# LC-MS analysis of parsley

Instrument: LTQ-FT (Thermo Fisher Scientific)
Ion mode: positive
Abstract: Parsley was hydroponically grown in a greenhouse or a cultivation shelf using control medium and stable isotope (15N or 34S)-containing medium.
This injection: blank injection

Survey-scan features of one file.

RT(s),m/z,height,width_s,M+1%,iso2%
2586,581.5695,1.8e3,61,-,-
2586,552.4818,1.8e3,55,-,-
2586,526.1791,1.6e3,19,-,-
2586,480.4199,1.3e3,45,-,-
2586,622.3652,1.1e3,19,-,-
2589,789.2526,1.0e3,19,-,-
2592,635.3856,1.2e3,16,-,-
2592,502.2672,1.1e3,10,-,-
2595,690.5963,1.4e3,19,-,-
2595,649.9732,1.3e3,26,-,-
2602,581.5809,1.8e3,10,-,-
2602,502.2806,1.0e3,39,-,-
2608,526.1614,1.4e3,26,-,-
2608,552.4684,1.4e3,26,-,-
2615,613.8659,1.9e3,58,-,-
2621,1381.1467,1.0e3,55,-,-
2624,526.1861,1.2e3,36,-,-
2631,613.8751,2.0e3,23,-,-
2631,552.4863,1.8e3,19,-,-
2631,690.6058,1.7e3,58,-,-
2637,613.8910,1.9e3,19,-,-
2637,552.5034,1.8e3,29,-,-
2637,581.5819,1.8e3,23,-,-
2637,526.1948,1.6e3,23,-,-
2637,649.9955,1.6e3,81,-,-
2644,581.5549,1.7e3,19,-,-
2644,526.1709,1.6e3,71,-,-
2647,650.0109,1.4e3,26,-,-
2654,227.9830,1.8e3,1060,-,-
2654,306.1913,1.4e3,113,-,-
2660,552.4858,2.0e3,32,-,-
2660,581.5581,1.7e3,19,-,-
2663,613.8676,2.2e3,45,-,-
2670,740.4641,1.9e3,16,-,-
2670,199.0295,1.1e3,58,-,-
2673,581.5718,1.8e3,55,-,-
2673,552.4950,1.6e3,49,-,-
2683,690.6130,1.6e3,65,-,-
2683,445.3892,1.2e3,2193,-,-
2686,526.1865,1.6e3,45,-,-
2686,480.4322,1.2e3,49,-,-
2692,613.8555,1.7e3,32,-,-
2692,649.9655,1.4e3,45,-,-
2692,526.1673,1.4e3,29,-,-
2696,1381.1714,1.1e3,71,-,-
2699,613.8623,1.7e3,19,-,-
2699,690.5920,1.5e3,16,-,-
2699,581.5522,1.4e3,62,-,-
2699,699.4897,1.0e3,455,-,-
2699,736.6260,9.9e2,36,-,-
2702,649.9839,1.6e3,42,-,-
2702,773.5630,1.1e3,769,-,-
2709,502.2637,1.2e3,139,-,-
2712,613.8798,2.0e3,84,-,-
2712,581.5749,1.5e3,29,-,-
2715,430.2437,9.8e2,23,-,-
2718,565.1555,2.3e3,19,-,-
2718,653.5203,1.0e3,918,-,-
2722,199.0295,1.2e3,68,-,-
2728,690.5885,1.4e3,26,-,-
2731,491.4311,1.1e3,554,-,-
2735,526.1692,1.4e3,74,-,-
2735,736.6267,1.1e3,26,-,-
2738,581.5591,1.7e3,62,-,-
2738,649.9719,1.5e3,62,-,-
2741,613.8683,2.0e3,87,-,-
2741,409.2516,1.0e3,78,-,-
2741,441.9906,1.0e3,91,-,-
2748,552.4722,1.2e3,23,-,-
2751,711.5625,1.3e3,1248,39,-
2754,199.0295,1.3e3,32,-,-
2754,480.4259,1.2e3,78,-,-
2757,613.8718,2.1e3,26,-,-
2757,552.4854,2.0e3,81,-,-
2757,581.5648,1.7e3,55,-,-
2761,503.3068,1.1e3,617,-,-
2761,1381.1714,1.0e3,26,-,-
2767,279.1593,1.5e3,1096,-,-
2767,364.2332,1.1e3,104,-,-
2773,581.5885,1.4e3,26,-,-
2773,199.0294,1.1e3,68,-,-
2780,480.4369,1.4e3,39,-,-
2780,409.2608,1.1e3,68,-,-
2790,502.2717,1.1e3,74,-,-
2796,613.8753,1.9e3,26,-,-
2796,690.6036,1.6e3,36,-,-
2796,552.4894,1.5e3,36,-,-
2796,736.6460,1.2e3,19,-,-
2803,273.1674,1.0e3,52,-,-
2806,251.1855,1.8e3,55,-,-
2809,613.8848,2.1e3,68,-,-
2809,690.6185,1.8e3,45,-,-
2809,480.4336,1.4e3,36,-,-
2809,381.0389,9.8e2,114,-,-
2812,736.6609,1.1e3,29,-,-
2816,1381.1928,1.1e3,29,-,-
2822,199.9880,2.3e3,344,-,-
2822,409.2660,1.0e3,45,-,-
2832,502.2769,1.1e3,23,-,-
2835,480.4279,1.2e3,32,-,-
2835,409.2545,9.9e2,43,-,-
2841,552.4897,1.7e3,36,-,-
2841,526.1816,1.4e3,32,-,-
2841,1381.1685,1.1e3,36,-,-
2841,441.9990,1.0e3,98,-,-
2845,649.9897,1.7e3,23,-,-
2845,549.4883,1.5e3,266,-,-
2849,613.8819,2.0e3,30,-,-
2849,552.4951,2.0e3,33,-,-
2849,581.5732,1.8e3,33,-,-
2849,690.6133,1.7e3,17,-,-
2849,526.1868,1.7e3,27,-,-
2849,409.2575,1.1e3,14,-,-
2849,381.0326,1.0e3,33,-,-
2855,480.4366,1.1e3,82,-,-
2858,613.8919,2.1e3,66,-,-
2858,552.5049,1.8e3,53,-,-
2858,581.5830,1.7e3,62,-,-
2858,650.0018,1.6e3,59,-,-
2858,526.1942,1.4e3,27,-,-
2858,324.2024,1.1e3,409,-,-
2862,789.2785,1.0e3,49,-,-
2865,352.2332,1.5e3,153,-,-
2871,690.5984,1.6e3,49,-,-
2878,199.0295,1.1e3,114,-,-
2888,613.8676,2.0e3,13,-,-
2888,581.5601,1.6e3,29,-,-
2888,526.1750,1.5e3,39,-,-
2894,552.5002,1.6e3,29,-,-
2907,613.8682,1.6e3,23,-,-
2907,549.4731,1.3e3,2350,-,-
2913,613.9046,2.0e3,23,-,-
2913,581.5968,1.6e3,26,-,-
2917,613.8939,2.4e3,49,-,-
2917,650.0118,1.6e3,36,-,-
2917,480.4492,1.4e3,19,-,-
2917,502.2854,1.2e3,29,-,-
2917,409.2727,1.2e3,26,-,-
2917,381.0428,1.1e3,19,-,-
2917,1381.2083,1.1e3,16,-,-
2917,442.0084,1.0e3,49,-,-
2920,552.5110,2.0e3,91,-,-
2920,526.2016,1.9e3,42,-,-
2933,613.9182,1.9e3,19,-,-
2933,736.7001,1.0e3,23,-,-
2936,199.0296,1.0e3,74,-,-
2946,581.5924,1.8e3,29,-,-
2946,736.6793,1.1e3,19,-,-
2949,649.9996,1.6e3,16,-,-
2949,736.6624,1.1e3,16,-,-
2949,381.0379,1.0e3,26,-,-
2952,613.9030,2.1e3,26,-,-
2952,650.0149,1.5e3,32,-,-
2956,371.2277,9.7e2,19,-,-
2962,724.4699,1.6e3,19,-,-
2962,650.0223,1.4e3,19,-,-
2978,552.4820,1.5e3,16,-,-
2978,581.5594,1.5e3,23,-,-
2981,613.8801,2.0e3,61,-,-
2981,526.1875,1.7e3,45,-,-
2981,581.5705,1.6e3,61,-,-
2981,690.6114,1.6e3,61,-,-
2981,649.9886,1.4e3,61,-,-
2981,1381.1801,1.0e3,26,-,-
2985,552.4941,1.6e3,52,-,-
2985,480.4347,1.4e3,107,-,-
2988,768.4958,2.5e3,19,35,-
2994,306.9992,3.3e3,39,-,-
2994,690.6217,1.1e3,23,-,-
2994,649.9986,1.1e3,23,-,-
2998,357.0618,2.9e3,26,17,17
2998,252.0464,1.8e3,32,-,-
3001,190.0716,2.3e3,36,-,-
3001,380.1322,1.3e3,36,-,-
3007,552.4854,1.2e3,13,-,-
3007,278.0457,1.2e3,39,-,-
3011,371.2277,1.1e3,61,-,-
3014,812.5227,2.2e3,16,41,-
3017,736.6754,1.1e3,42,-,-
3020,613.8995,2.0e3,23,-,-
3020,690.6355,1.8e3,45,-,-
3020,480.4441,1.3e3,29,-,-
3020,409.2667,1.0e3,42,-,-
3023,581.5953,1.6e3,19,-,-
3023,409.2733,1.1e3,71,-,-
3027,613.9155,1.8e3,13,-,-
3027,526.2146,1.3e3,16,-,-
3033,856.5487,1.0e3,16,-,-
3036,613.8912,2.2e3,19,-,-
3036,736.6650,1.1e3,26,-,-
3040,581.5844,1.9e3,23,-,-
3040,552.5061,1.8e3,23,-,-
3040,526.1967,1.6e3,32,-,-
3040,650.0042,1.5e3,49,-,-
3040,480.4404,1.3e3,23,-,-
3040,442.0063,1.0e3,75,-,-
3043,371.2278,1.2e3,26,-,-
3049,425.3113,1.1e3,65,-,-
3053,552.5245,1.2e3,32,-,-
3053,650.0251,1.1e3,23,-,-
